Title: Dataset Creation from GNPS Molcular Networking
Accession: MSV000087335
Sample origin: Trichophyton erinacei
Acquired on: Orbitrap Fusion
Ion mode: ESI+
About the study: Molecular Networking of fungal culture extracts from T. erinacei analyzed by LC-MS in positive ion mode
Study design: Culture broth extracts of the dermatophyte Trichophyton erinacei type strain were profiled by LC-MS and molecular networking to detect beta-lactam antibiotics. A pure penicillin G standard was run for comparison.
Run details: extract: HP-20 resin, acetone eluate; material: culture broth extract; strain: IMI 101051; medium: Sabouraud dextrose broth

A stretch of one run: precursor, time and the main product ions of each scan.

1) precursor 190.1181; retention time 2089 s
(172.9721,106)
(172.1131,999)
(163.0291,147)
(162.1050,68)
(161.1631,107)
(154.0551,47)
(130.1240,73)
(112.1001,64)
(88.0911,59)
(57.9851,393)

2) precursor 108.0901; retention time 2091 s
(81.0280,999)
(80.0530,757)
(53.1911,135)

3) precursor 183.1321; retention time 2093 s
(156.1221,81)
(155.1180,999)
(139.1721,49)
(138.1441,868)
(127.0650,124)
(70.0230,47)

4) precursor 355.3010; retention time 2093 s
(156.0341,97)
(155.1221,999)
(137.1271,105)
(127.1551,680)
(109.0891,82)

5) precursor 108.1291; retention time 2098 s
(89.9900,56)
(81.0391,999)
(79.9840,468)
(78.9541,47)

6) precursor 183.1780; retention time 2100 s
(156.1451,80)
(155.1501,999)
(138.1211,989)
(127.1091,119)
(70.0391,46)

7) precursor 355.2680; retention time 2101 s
(156.1151,66)
(155.1281,999)
(137.1131,109)
(127.1441,745)

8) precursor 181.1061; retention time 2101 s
(164.0511,59)
(163.0691,315)
(153.9931,120)
(153.0431,999)
(152.1281,102)
(151.1000,56)
(139.0411,40)
(138.0681,44)
(137.1030,62)
(136.0310,54)
(135.1451,108)
(134.1180,47)
(133.1311,54)
(126.0301,49)
(125.0901,550)
(70.0340,54)
